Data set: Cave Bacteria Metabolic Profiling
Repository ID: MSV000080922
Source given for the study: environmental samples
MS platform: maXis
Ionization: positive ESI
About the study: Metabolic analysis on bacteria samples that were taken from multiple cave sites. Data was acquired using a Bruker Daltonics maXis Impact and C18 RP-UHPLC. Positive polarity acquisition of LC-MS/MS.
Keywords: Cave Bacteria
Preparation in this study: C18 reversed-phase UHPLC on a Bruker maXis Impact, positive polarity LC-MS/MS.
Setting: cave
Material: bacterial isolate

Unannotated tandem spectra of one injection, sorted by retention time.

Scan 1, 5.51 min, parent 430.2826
84.0811 -> 12, 105.0704 -> 8, 110.0715 -> 8, 110.0945 -> 8, 116.0688 -> 9, 130.0658 -> 13, 133.0653 -> 16, 134.0743 -> 13, 136.0703 -> 9, 147.1186 -> 8, 197.1191 -> 7, 210.1093 -> 11, 212.0803 -> 11, 229.1526 -> 9, 236.1301 -> 7, 243.1436 -> 15, 255.1341 -> 8, 257.1660 -> 16, 280.1774 -> 10, 301.2152 -> 11, 304.6749 -> 8, 308.1509 -> 7, 316.1155 -> 9, 358.1921 -> 9, 375.2155 -> 11, 387.2326 -> 13, 388.2461 -> 10, 430.2846 -> 100

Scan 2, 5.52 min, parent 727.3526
86.0986 -> 6, 116.0702 -> 13, 183.1497 -> 49, 184.1511 -> 5, 211.1428 -> 54, 212.1466 -> 12, 229.1529 -> 12, 230.1570 -> 4, 261.0767 -> 4, 275.1097 -> 4, 279.0846 -> 3, 280.0963 -> 3, 289.0678 -> 3, 307.0844 -> 13, 326.2059 -> 32, 327.2094 -> 5, 368.2307 -> 3, 374.1599 -> 100, 374.2254 -> 3, 374.2639 -> 4, 375.1629 -> 27, 402.1550 -> 51, 403.1598 -> 14, 404.1573 -> 4, 499.2032 -> 13, 500.2056 -> 7, 614.2919 -> 5, 725.4594 -> 4

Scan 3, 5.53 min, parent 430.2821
98.9875 -> 16, 111.0581 -> 13, 120.0801 -> 17, 123.0809 -> 14, 125.1092 -> 14, 130.0607 -> 16, 133.0621 -> 29, 134.0685 -> 22, 150.0702 -> 13, 152.0721 -> 14, 158.0550 -> 14, 181.0991 -> 20, 187.0838 -> 44, 237.1124 -> 15, 239.0725 -> 18, 243.1443 -> 16, 273.0912 -> 14, 277.1400 -> 14, 280.1793 -> 18, 289.1425 -> 16, 302.1302 -> 14, 325.0950 -> 14, 333.1690 -> 13, 356.3661 -> 16, 363.7284 -> 17, 374.2128 -> 17, 426.4072 -> 13, 430.2843 -> 100

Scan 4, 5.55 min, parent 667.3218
84.0533 -> 3, 116.0725 -> 4, 145.0585 -> 3, 167.1133 -> 5, 185.0679 -> 6, 195.0499 -> 4, 195.0705 -> 3, 201.1273 -> 4, 211.1422 -> 4, 213.0631 -> 4, 226.1192 -> 3, 264.1120 -> 100, 265.1168 -> 16, 266.1242 -> 4, 292.1067 -> 91, 292.1505 -> 4, 293.1123 -> 18, 337.1478 -> 4, 418.9655 -> 3, 562.2982 -> 3, 622.0269 -> 10, 623.0133 -> 3, 626.3019 -> 3

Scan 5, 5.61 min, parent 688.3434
116.0714 -> 6, 133.0682 -> 6, 183.1481 -> 76, 184.1498 -> 18, 211.1430 -> 82, 212.1473 -> 16, 229.1563 -> 17, 234.7393 -> 5, 250.0585 -> 15, 251.0626 -> 5, 267.0909 -> 7, 268.0719 -> 28, 269.0713 -> 7, 326.2083 -> 12, 327.2127 -> 10, 332.1465 -> 5, 335.1501 -> 100, 335.2124 -> 5, 336.1497 -> 20, 337.1482 -> 5, 363.1429 -> 72, 364.1464 -> 20, 365.1469 -> 5, 453.1939 -> 6, 460.1937 -> 26, 461.1969 -> 7, 540.0145 -> 6, 579.2833 -> 6

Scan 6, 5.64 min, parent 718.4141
130.0639 -> 77, 144.0796 -> 39, 156.0801 -> 13, 158.0955 -> 16, 159.0914 -> 40, 171.0922 -> 16, 177.1275 -> 23, 187.1430 -> 71, 188.1444 -> 13, 196.1081 -> 13, 215.1385 -> 17, 252.1736 -> 60, 253.1788 -> 14, 266.1881 -> 55, 278.1902 -> 73, 279.1906 -> 13, 295.2157 -> 39, 306.1830 -> 22, 351.1331 -> 42, 352.1327 -> 14, 358.1995 -> 16, 363.1338 -> 64, 368.1618 -> 25, 487.2589 -> 100, 488.2572 -> 37, 504.2822 -> 59, 505.2868 -> 28, 510.3478 -> 14

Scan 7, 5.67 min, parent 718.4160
130.0648 -> 57, 135.1164 -> 12, 144.0813 -> 41, 156.0808 -> 12, 159.0924 -> 49, 170.0974 -> 19, 171.0911 -> 20, 177.1275 -> 14, 182.0622 -> 11, 187.1437 -> 69, 215.1383 -> 19, 252.1731 -> 59, 253.1768 -> 12, 266.1906 -> 50, 278.1892 -> 80, 279.1887 -> 17, 295.2157 -> 37, 306.1869 -> 12, 339.1604 -> 18, 351.1321 -> 32, 352.1399 -> 17, 363.1339 -> 47, 364.1389 -> 12, 368.1559 -> 21, 487.2569 -> 100, 488.2587 -> 40, 504.2825 -> 56, 505.2841 -> 18

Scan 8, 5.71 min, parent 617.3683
130.0656 -> 46, 141.1021 -> 37, 144.0804 -> 40, 156.0806 -> 11, 158.0963 -> 17, 159.0914 -> 18, 168.0808 -> 10, 170.0960 -> 17, 184.1123 -> 15, 252.1749 -> 67, 253.1771 -> 23, 266.1895 -> 100, 267.1918 -> 24, 268.2038 -> 32, 272.1746 -> 34, 278.1885 -> 51, 279.1925 -> 14, 295.2163 -> 12, 300.1691 -> 20, 306.1851 -> 16, 323.2083 -> 13, 351.1312 -> 16, 363.1315 -> 15, 408.2997 -> 64, 409.3019 -> 18, 487.2570 -> 27, 504.2877 -> 14, 540.0028 -> 17

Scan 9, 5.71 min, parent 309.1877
95.0859 -> 16, 129.0714 -> 24, 130.0640 -> 77, 132.0820 -> 25, 136.0764 -> 30, 141.1017 -> 31, 142.0643 -> 19, 144.0802 -> 100, 154.0647 -> 50, 155.0729 -> 16, 156.0806 -> 64, 157.0787 -> 28, 159.0931 -> 80, 162.0551 -> 38, 168.0798 -> 25, 169.0875 -> 20, 170.0605 -> 45, 171.0944 -> 24, 182.0596 -> 76, 182.0948 -> 26, 184.0768 -> 19, 184.1118 -> 93, 185.0712 -> 21, 185.1157 -> 21, 196.1143 -> 39, 198.1279 -> 46, 210.1274 -> 55, 227.1485 -> 25

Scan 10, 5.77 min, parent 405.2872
86.0958 -> 3, 107.1035 -> 4, 110.9975 -> 3, 127.0511 -> 3, 128.1086 -> 3, 129.1027 -> 4, 144.0836 -> 4, 146.0605 -> 7, 167.0601 -> 6, 169.0983 -> 3, 171.0910 -> 12, 179.0906 -> 3, 185.1075 -> 7, 193.1598 -> 3, 195.0552 -> 3, 213.0081 -> 3, 241.1668 -> 9, 242.1440 -> 5, 265.1304 -> 5, 273.1047 -> 4, 290.1660 -> 3, 296.1349 -> 3, 299.2455 -> 3, 335.2097 -> 13, 336.2189 -> 4, 341.1918 -> 3, 403.1845 -> 3, 405.2886 -> 100

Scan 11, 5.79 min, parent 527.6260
99.0541 -> 32, 101.0685 -> 39, 106.0472 -> 38, 120.0799 -> 44, 129.0998 -> 28, 130.0650 -> 100, 157.0681 -> 27, 159.0918 -> 81, 183.1261 -> 27, 188.1053 -> 26, 200.1432 -> 26, 201.1287 -> 23, 242.2125 -> 80, 243.2167 -> 25, 246.1168 -> 24, 248.1427 -> 38, 249.1234 -> 24, 256.2263 -> 33, 270.2041 -> 42, 288.1593 -> 24, 313.1214 -> 24, 359.1591 -> 28, 376.1698 -> 25, 376.1999 -> 24, 379.1851 -> 25, 408.1609 -> 24, 472.1917 -> 26, 501.2231 -> 27

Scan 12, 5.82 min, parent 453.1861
81.0680 -> 9, 101.0710 -> 8, 110.0738 -> 12, 116.0705 -> 9, 120.0846 -> 9, 129.1031 -> 8, 131.0671 -> 9, 159.0933 -> 9, 165.0601 -> 9, 173.1292 -> 9, 185.0707 -> 12, 211.0976 -> 10, 218.0623 -> 8, 253.1812 -> 9, 259.1323 -> 9, 266.1206 -> 9, 279.1198 -> 9, 280.2625 -> 14, 300.0815 -> 8, 336.1548 -> 8, 341.1844 -> 8, 393.1498 -> 8, 421.1983 -> 8, 423.1628 -> 10, 424.0956 -> 9, 429.7428 -> 8, 451.1551 -> 28, 453.1840 -> 100

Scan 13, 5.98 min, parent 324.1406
97.0667 -> 4, 105.0745 -> 4, 123.1163 -> 5, 140.0488 -> 6, 156.8024 -> 4, 167.0599 -> 77, 168.0623 -> 8, 169.0770 -> 5, 171.1107 -> 4, 185.0706 -> 100, 186.0742 -> 9, 195.0537 -> 24, 196.0626 -> 5, 201.2204 -> 4, 209.1181 -> 5, 212.0842 -> 16, 213.0664 -> 31, 214.0770 -> 4, 215.1951 -> 4, 222.2206 -> 4, 224.0806 -> 9, 224.1270 -> 4, 262.1316 -> 12, 263.1370 -> 6, 280.1428 -> 81, 281.1466 -> 7, 283.0683 -> 4, 297.1960 -> 4

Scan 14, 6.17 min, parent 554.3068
86.1068 -> 7, 109.1082 -> 7, 110.0695 -> 6, 115.0361 -> 9, 130.0654 -> 8, 136.9341 -> 5, 143.0760 -> 7, 155.0080 -> 10, 171.0603 -> 9, 182.0849 -> 6, 189.0770 -> 19, 190.0800 -> 7, 207.2432 -> 5, 209.0060 -> 6, 225.2246 -> 9, 230.1543 -> 7, 244.1262 -> 6, 268.2615 -> 7, 286.1736 -> 7, 293.2071 -> 6, 299.2587 -> 11, 356.1524 -> 6, 413.2895 -> 100, 414.2910 -> 24, 437.2018 -> 8, 440.2144 -> 6, 453.1998 -> 6, 552.2735 -> 6

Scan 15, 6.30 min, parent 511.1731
87.1020 -> 11, 117.0583 -> 11, 118.0676 -> 12, 129.0963 -> 13, 130.0630 -> 21, 135.1271 -> 12, 168.0640 -> 8, 185.0689 -> 9, 188.1059 -> 12, 222.0953 -> 10, 249.0594 -> 10, 270.2038 -> 14, 277.0609 -> 49, 278.0647 -> 9, 301.1493 -> 9, 301.1630 -> 12, 336.1014 -> 9, 349.0940 -> 13, 350.0769 -> 9, 366.1236 -> 31, 372.1355 -> 10, 376.1072 -> 14, 377.1013 -> 18, 394.1163 -> 100, 395.1194 -> 24, 396.1211 -> 14, 423.2207 -> 9, 511.1670 -> 14

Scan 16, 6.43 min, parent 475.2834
71.9897 -> 5, 95.0873 -> 7, 107.0837 -> 5, 130.0656 -> 17, 158.0960 -> 5, 168.0806 -> 5, 169.0817 -> 9, 170.0942 -> 6, 183.1057 -> 7, 184.1096 -> 14, 185.0751 -> 7, 195.0940 -> 10, 196.1108 -> 8, 222.1019 -> 60, 223.1064 -> 7, 228.0332 -> 5, 234.1018 -> 6, 252.1728 -> 19, 253.1777 -> 15, 257.1107 -> 6, 280.1436 -> 10, 281.1516 -> 5, 339.1593 -> 100, 340.1633 -> 39, 351.1595 -> 72, 352.1617 -> 34, 405.1586 -> 15, 475.2855 -> 7

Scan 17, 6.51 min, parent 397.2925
84.0551 -> 15, 85.0989 -> 14, 86.1031 -> 18, 89.0626 -> 15, 94.0645 -> 20, 110.0744 -> 14, 113.9660 -> 27, 115.9603 -> 30, 120.0782 -> 14, 123.1230 -> 16, 150.0979 -> 15, 151.9764 -> 18, 156.0764 -> 17, 165.0884 -> 15, 175.1199 -> 14, 206.1318 -> 16, 207.2137 -> 16, 231.0597 -> 15, 240.0067 -> 15, 296.2933 -> 100, 297.2987 -> 18, 305.9774 -> 16, 329.9657 -> 14, 340.6996 -> 15, 357.1477 -> 14, 379.3158 -> 16, 395.1603 -> 15, 397.2934 -> 16

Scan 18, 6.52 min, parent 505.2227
102.0564 -> 4, 147.1174 -> 4, 159.0559 -> 4, 188.0989 -> 4, 197.1135 -> 4, 243.1160 -> 7, 245.0711 -> 6, 252.1116 -> 6, 252.1762 -> 4, 260.1165 -> 6, 261.0869 -> 4, 262.0934 -> 22, 264.0778 -> 4, 271.1012 -> 5, 277.1032 -> 5, 288.0721 -> 15, 304.1087 -> 17, 306.8820 -> 4, 320.0931 -> 4, 328.1062 -> 5, 332.1673 -> 5, 337.1416 -> 16, 338.1482 -> 7, 346.1053 -> 4, 361.1739 -> 4, 388.1638 -> 100, 389.1683 -> 34, 390.1680 -> 6

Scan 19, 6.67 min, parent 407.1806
84.0770 -> 10, 101.0210 -> 12, 110.0732 -> 11, 116.9622 -> 13, 133.0669 -> 12, 140.0676 -> 12, 144.0668 -> 12, 157.0988 -> 11, 196.0991 -> 14, 217.0712 -> 11, 230.0337 -> 11, 237.0658 -> 10, 241.0365 -> 11, 263.0614 -> 12, 266.1817 -> 11, 271.2223 -> 14, 272.8320 -> 11, 275.1384 -> 12, 294.0552 -> 10, 296.2202 -> 12, 327.1735 -> 11, 345.1869 -> 12, 346.1737 -> 15, 360.2870 -> 17, 361.3064 -> 12, 369.1812 -> 12, 405.2257 -> 11, 407.1831 -> 100

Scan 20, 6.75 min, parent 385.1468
130.0679 -> 3, 151.0353 -> 5, 167.0602 -> 3, 168.0708 -> 3, 179.0609 -> 5, 193.0750 -> 13, 195.0923 -> 4, 220.0868 -> 30, 221.0907 -> 10, 222.0998 -> 4, 234.1017 -> 8, 235.1092 -> 10, 253.0666 -> 5, 268.0900 -> 100, 269.0923 -> 15, 270.0876 -> 4, 385.1480 -> 7

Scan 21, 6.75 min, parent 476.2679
81.0733 -> 11, 95.0837 -> 12, 130.0674 -> 11, 130.9999 -> 10, 158.0995 -> 12, 161.0927 -> 9, 182.1006 -> 9, 184.1085 -> 10, 191.8029 -> 9, 194.9707 -> 9, 205.9911 -> 9, 209.1182 -> 11, 219.0761 -> 10, 221.1256 -> 10, 222.8433 -> 11, 223.0860 -> 100, 224.0965 -> 9, 225.1027 -> 25, 252.1700 -> 10, 340.1442 -> 84, 340.2341 -> 12, 341.1545 -> 15, 345.2277 -> 9, 352.1443 -> 46, 353.1437 -> 9, 359.2185 -> 11, 393.1477 -> 10, 476.2669 -> 72

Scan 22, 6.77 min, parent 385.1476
130.0662 -> 3, 154.0656 -> 4, 180.0691 -> 3, 193.0746 -> 6, 195.0926 -> 4, 220.0870 -> 32, 221.0913 -> 9, 222.1006 -> 7, 234.1033 -> 11, 235.1088 -> 8, 253.0650 -> 6, 268.0899 -> 100, 269.0920 -> 14, 270.0879 -> 6, 385.1454 -> 10

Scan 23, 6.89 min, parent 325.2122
82.0499 -> 11, 105.0664 -> 20, 152.0623 -> 10, 155.1243 -> 11, 156.0914 -> 12, 165.0320 -> 11, 185.0635 -> 10, 189.0271 -> 11, 192.1581 -> 10, 192.9608 -> 11, 197.1108 -> 10, 199.1168 -> 13, 200.1110 -> 10, 207.0536 -> 9, 208.0387 -> 11, 209.1929 -> 12, 217.0624 -> 12, 219.0437 -> 12, 236.1760 -> 10, 237.1209 -> 9, 246.1959 -> 11, 251.1389 -> 11, 264.1716 -> 10, 265.1547 -> 12, 271.1634 -> 10, 285.2746 -> 11, 323.1912 -> 12, 325.2120 -> 100

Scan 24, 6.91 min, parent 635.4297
119.0481 -> 2, 133.0853 -> 2, 172.1159 -> 2, 183.1405 -> 2, 210.7887 -> 2, 229.1573 -> 2, 233.1245 -> 2, 263.1389 -> 2, 266.2174 -> 2, 293.2163 -> 2, 294.2120 -> 2, 299.2488 -> 2, 323.2020 -> 2, 337.1320 -> 2, 337.2013 -> 2, 339.2155 -> 2, 341.2111 -> 2, 361.0684 -> 2, 365.1313 -> 7, 366.1322 -> 3, 370.0488 -> 2, 409.1010 -> 2, 410.7712 -> 2, 422.4433 -> 2, 455.1909 -> 2, 483.4273 -> 2, 590.2925 -> 2, 635.4327 -> 100

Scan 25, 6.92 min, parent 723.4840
120.0500 -> 14, 147.0742 -> 16, 169.0240 -> 16, 178.1262 -> 13, 211.0831 -> 15, 218.0886 -> 13, 231.1019 -> 13, 269.1411 -> 13, 327.0461 -> 15, 365.1364 -> 13, 389.1673 -> 14, 395.1465 -> 13, 420.1912 -> 16, 431.0128 -> 14, 453.7798 -> 12, 455.1605 -> 20, 456.1635 -> 14, 462.6943 -> 13, 479.2669 -> 13, 494.1854 -> 13, 498.2413 -> 14, 548.2748 -> 15, 599.2460 -> 13, 613.1547 -> 14, 669.8496 -> 17, 672.6976 -> 14, 711.4526 -> 13, 723.4824 -> 100

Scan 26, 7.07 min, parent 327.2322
78.9398 -> 6, 91.0541 -> 11, 101.0650 -> 4, 105.0644 -> 4, 107.0864 -> 6, 125.0537 -> 6, 125.0982 -> 5, 126.1029 -> 4, 149.0236 -> 5, 153.0985 -> 4, 156.0865 -> 4, 184.0722 -> 4, 185.0846 -> 4, 191.0384 -> 4, 195.1345 -> 4, 196.0964 -> 6, 197.1556 -> 4, 199.1394 -> 4, 207.2111 -> 4, 221.1671 -> 4, 225.1281 -> 4, 230.0701 -> 4, 248.9922 -> 5, 267.0972 -> 5, 267.1914 -> 5, 301.0603 -> 4, 325.2156 -> 6, 327.2295 -> 100

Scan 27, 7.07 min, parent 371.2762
88.0825 -> 6, 95.0892 -> 6, 111.1211 -> 5, 121.1009 -> 4, 123.0766 -> 5, 123.9957 -> 4, 129.1004 -> 5, 151.1202 -> 4, 152.9928 -> 5, 159.0081 -> 5, 165.1700 -> 5, 183.0599 -> 4, 190.8736 -> 4, 191.1731 -> 4, 222.0903 -> 4, 227.0948 -> 4, 229.0551 -> 4, 251.1170 -> 4, 270.2445 -> 4, 283.2674 -> 5, 307.9977 -> 5, 311.2084 -> 4, 319.1660 -> 5, 327.2325 -> 4, 328.2299 -> 16, 329.2197 -> 4, 369.3047 -> 7, 371.2729 -> 100

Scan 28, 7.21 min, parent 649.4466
133.0876 -> 4, 144.0453 -> 8, 144.0692 -> 5, 150.1297 -> 4, 164.1446 -> 4, 211.0283 -> 4, 221.1138 -> 5, 244.1151 -> 5, 271.0490 -> 5, 273.0291 -> 5, 279.0695 -> 5, 282.8043 -> 4, 287.0991 -> 4, 313.2174 -> 5, 319.1375 -> 4, 345.2366 -> 4, 346.1442 -> 5, 369.1928 -> 7, 400.0137 -> 4, 414.9353 -> 4, 427.2781 -> 5, 437.1935 -> 4, 445.2543 -> 4, 467.0871 -> 4, 485.1772 -> 5, 514.2250 -> 6, 551.3860 -> 5, 649.4475 -> 100

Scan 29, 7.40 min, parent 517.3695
91.0489 -> 8, 101.0709 -> 10, 119.0503 -> 8, 120.0827 -> 7, 144.0859 -> 8, 163.1097 -> 8, 188.0445 -> 9, 200.0954 -> 13, 213.0660 -> 8, 213.1240 -> 9, 228.1094 -> 8, 230.1181 -> 8, 247.0106 -> 8, 253.0578 -> 7, 254.8665 -> 7, 256.2249 -> 9, 300.1572 -> 8, 313.1783 -> 9, 322.2378 -> 8, 325.3209 -> 7, 327.2275 -> 12, 328.2386 -> 8, 333.1473 -> 8, 343.2234 -> 10, 371.0934 -> 9, 375.1787 -> 8, 395.1267 -> 8, 517.3691 -> 100

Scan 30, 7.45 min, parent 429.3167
81.0680 -> 5, 86.0976 -> 5, 106.0856 -> 5, 113.0973 -> 5, 115.0440 -> 5, 124.9004 -> 5, 133.0624 -> 5, 157.1088 -> 4, 158.9654 -> 5, 184.1588 -> 6, 188.0718 -> 5, 197.1221 -> 5, 217.0868 -> 5, 218.1122 -> 7, 247.2575 -> 4, 250.8115 -> 5, 251.0952 -> 5, 266.1559 -> 5, 271.1242 -> 5, 275.9304 -> 4, 312.1910 -> 5, 319.1730 -> 5, 323.2056 -> 5, 324.3268 -> 7, 337.1831 -> 5, 424.0506 -> 5, 427.2548 -> 5, 429.3177 -> 100
